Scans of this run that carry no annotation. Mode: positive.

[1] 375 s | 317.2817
#mass/charge;Intensity %
95.054;1
95.090;1
105.038;40
106.041;3
149.066;100
150.069;10

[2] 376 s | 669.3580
#mass/charge;Intensity %
149.067;4
233.084;11
247.100;5
261.112;10
337.120;56
338.120;16
351.203;4
353.092;6
353.175;5
353.214;10
355.230;25
356.231;6
357.224;4
369.208;13
370.217;9
371.225;30
372.228;7
373.241;100
374.246;18
389.234;6
391.253;36
392.255;8
511.186;17
525.200;7
539.218;8
667.348;4
667.411;6
669.357;18

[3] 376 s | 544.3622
#mass/charge;Intensity %
86.099;4
91.058;2
95.090;1
104.110;1
125.005;4
125.101;2
147.124;2
149.066;6
184.082;100
185.084;7
186.084;2
221.159;1
233.088;12
261.119;2
263.086;1
267.062;2
333.190;2
335.238;3
337.056;1
337.120;52
337.245;2
338.127;8
361.287;3
399.084;1
423.162;1
541.301;1
542.355;1
544.359;2

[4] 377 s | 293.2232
#mass/charge;Intensity %
81.037;11
81.074;6
91.058;5
93.074;6
95.053;17
95.089;6
105.039;7
105.073;6
107.054;3
107.089;3
109.068;3
119.091;4
121.104;4
133.106;4
135.087;3
149.103;4
151.118;100
152.121;12
159.125;4
163.117;4
165.134;9
174.997;3
177.133;3
179.008;5
179.150;4
197.020;8
215.031;15
293.223;40

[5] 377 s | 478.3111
#mass/charge;Intensity %
81.075;5
93.075;4
95.091;6
97.106;4
105.040;10
107.090;6
119.091;7
121.105;5
133.107;7
135.122;7
147.125;4
149.064;7
173.025;4
184.080;9
245.240;5
247.096;5
253.146;5
263.248;4
280.277;5
306.294;11
334.111;5
337.228;4
337.287;100
338.292;25
339.267;17
340.273;4
475.310;5
478.312;5

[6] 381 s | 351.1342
#mass/charge;Intensity %
91.059;10
105.038;10
107.088;5
109.073;6
109.105;6
133.106;8
135.087;9
149.065;16
151.118;9
161.138;7
165.135;11
179.149;5
181.042;5
207.111;9
215.031;8
277.230;6
311.202;7
329.211;13
349.215;6
349.252;8
351.134;100

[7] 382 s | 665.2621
#mass/charge;Intensity %
335.234;1
337.118;72
338.121;14
339.123;1
351.135;100
352.137;20
353.142;3
369.209;3
371.225;2

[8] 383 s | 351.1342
#mass/charge;Intensity %
105.038;10
119.053;6
150.071;5
163.082;10
185.068;5
215.029;5
247.094;5
329.213;8
349.213;15
351.136;100

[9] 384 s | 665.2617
#mass/charge;Intensity %
149.067;1
247.093;2
337.118;83
338.121;15
339.126;2
351.134;100
352.136;21
353.141;4
353.213;2
367.191;1
371.225;4
389.237;2
663.445;2

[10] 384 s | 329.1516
#mass/charge;Intensity %
91.059;1
93.074;1
95.055;1
95.089;1
105.038;33
107.091;1
119.055;17
119.091;1
120.057;2
149.066;100
150.069;4
163.082;29
164.085;3
197.019;1
215.029;1
253.030;1

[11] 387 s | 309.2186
#mass/charge;Intensity %
79.056;2
81.074;2
91.059;3
95.052;2
95.090;5
105.039;8
107.054;2
107.091;2
123.049;5
125.101;3
131.090;4
135.088;4
149.067;4
151.119;4
165.098;100
165.133;3
166.101;12
177.135;4
179.113;11
179.153;2
180.115;2
193.131;40
194.132;4
205.166;3
215.032;3
245.199;6
263.210;5
291.206;4

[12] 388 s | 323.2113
#mass/charge;Intensity %
109.010;12
137.005;100
138.009;4
155.017;12
211.082;5

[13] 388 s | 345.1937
#mass/charge;Intensity %
95.052;3
105.038;100
106.042;8
149.066;3
163.055;3
163.082;70
164.086;8
215.049;4
233.065;8
289.129;31
290.125;2
345.193;42

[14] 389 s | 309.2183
#mass/charge;Intensity %
81.075;3
83.090;1
93.074;3
95.091;2
97.104;2
105.038;7
105.074;2
107.089;3
109.034;4
109.106;2
119.091;1
123.047;4
125.102;1
135.086;2
149.066;2
151.118;6
163.085;2
165.097;100
166.103;9
179.114;24
181.130;3
193.130;16
194.133;2
207.147;1
215.033;2
245.197;2
263.210;6
291.206;4

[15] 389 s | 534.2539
#mass/charge;Intensity %
105.038;9
113.065;3
149.066;100
150.068;10
151.076;1
163.083;2
189.120;1
193.094;8
194.097;1
227.136;1
347.123;2
351.155;3
467.227;1
531.349;1
531.387;3
532.387;2

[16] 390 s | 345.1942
#mass/charge;Intensity %
77.042;2
95.053;2
105.038;100
106.042;9
147.124;2
149.069;3
163.082;92
164.087;11
165.090;3
215.034;3
289.131;4
345.196;5

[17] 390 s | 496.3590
#mass/charge;Intensity %
86.100;4
104.111;22
105.115;1
125.005;6
184.081;100
185.084;6
186.086;1
258.122;3
313.287;5
478.349;4
479.354;1
496.360;21

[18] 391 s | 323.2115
#mass/charge;Intensity %
98.989;7
105.035;5
109.010;14
110.988;5
137.005;100
138.008;5
138.986;9
149.064;7
155.015;10
156.996;23
211.086;7
215.031;7

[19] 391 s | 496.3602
#mass/charge;Intensity %
86.100;4
104.111;24
105.115;1
125.005;6
184.081;100
185.084;6
258.121;3
313.287;5
314.291;1
478.349;4
479.353;1
496.361;17

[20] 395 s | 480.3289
#mass/charge;Intensity %
79.059;2
81.075;5
83.089;5
93.075;3
95.091;7
96.096;2
97.071;2
97.104;6
105.036;6
109.105;6
111.121;4
121.107;6
125.101;3
133.108;2
135.122;9
136.127;3
139.118;3
149.068;5
163.081;6
184.083;3
265.260;3
308.307;10
309.314;4
339.237;3
339.304;100
340.307;25
341.314;4
477.307;6

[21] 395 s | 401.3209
#mass/charge;Intensity %
81.076;7
105.038;64
109.106;15
121.105;13
133.108;12
135.124;23
149.067;9
163.082;100
189.172;8
281.262;11
399.286;7
399.327;22

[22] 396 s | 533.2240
#mass/charge;Intensity %
105.038;93
106.042;7
149.066;2
163.082;76
164.086;9
179.010;3
197.020;7
215.032;13
255.066;2
301.124;3
313.110;2
341.084;3
359.096;5
362.143;81
363.147;11
364.142;2
381.119;2
399.128;11
400.134;2
417.136;2
503.159;100
504.162;31
505.162;7
507.155;2
521.168;12
522.173;4
523.178;2
531.388;3

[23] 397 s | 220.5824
#mass/charge;Intensity %
77.043;18
95.053;25
105.039;100
106.042;17
117.006;6
132.981;6
136.973;4
147.989;4
148.994;6
150.991;47
151.994;7
154.986;5
160.996;16
164.971;7
169.003;35
170.002;4
179.010;32
187.009;4
197.021;61
198.020;3
200.993;4
209.033;5
212.993;6
215.001;6
215.032;99
216.033;5

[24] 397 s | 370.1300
#mass/charge;Intensity %
67.059;2
77.043;3
95.053;5
105.038;100
106.042;5
107.089;2
109.105;2
123.122;2
130.983;2
150.991;9
163.055;2
163.083;43
164.082;3
165.004;1
169.001;2
191.022;4
209.035;13
212.994;3
231.007;2
235.015;4
253.026;20
311.074;2
317.029;2
357.056;4
368.165;2

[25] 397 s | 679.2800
#mass/charge;Intensity %
335.231;2
337.119;100
338.122;20
339.124;2
365.151;61
366.155;14
367.156;2

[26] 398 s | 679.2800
#mass/charge;Intensity %
335.232;3
337.119;100
338.123;20
339.125;3
365.151;63
366.154;14
367.158;2

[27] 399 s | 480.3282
#mass/charge;Intensity %
69.074;1
81.074;2
83.089;3
93.074;1
95.090;3
97.106;3
98.989;3
109.105;3
111.122;1
121.106;3
135.122;3
149.065;1
149.139;2
155.017;4
163.155;1
173.030;2
198.062;1
216.074;3
247.252;2
265.264;4
308.307;17
309.313;4
339.303;100
340.307;27
341.310;3

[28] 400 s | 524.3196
#mass/charge;Intensity %
86.100;3
104.111;18
105.115;1
125.005;4
184.081;100
185.084;6
258.121;2
265.263;1
339.304;24
340.308;6
352.300;1
504.366;3
505.366;1
522.377;19

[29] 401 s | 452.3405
#mass/charge;Intensity %
89.064;12
101.101;8
105.039;13
107.074;9
111.047;10
121.105;4
145.128;18
149.066;15
155.077;100
156.081;11
157.092;23
158.097;6
163.033;4
163.139;33
164.085;4
164.144;3
173.088;14
197.023;4
215.034;5
217.117;13
255.171;9
261.143;8
267.067;4
285.074;4
295.086;18
317.212;17
331.164;5
449.299;4

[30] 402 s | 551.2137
#mass/charge;Intensity %
105.038;10
149.066;100
150.070;11
163.083;1
193.094;7

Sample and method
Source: Homo sapiens
Mass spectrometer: maXis
Preparation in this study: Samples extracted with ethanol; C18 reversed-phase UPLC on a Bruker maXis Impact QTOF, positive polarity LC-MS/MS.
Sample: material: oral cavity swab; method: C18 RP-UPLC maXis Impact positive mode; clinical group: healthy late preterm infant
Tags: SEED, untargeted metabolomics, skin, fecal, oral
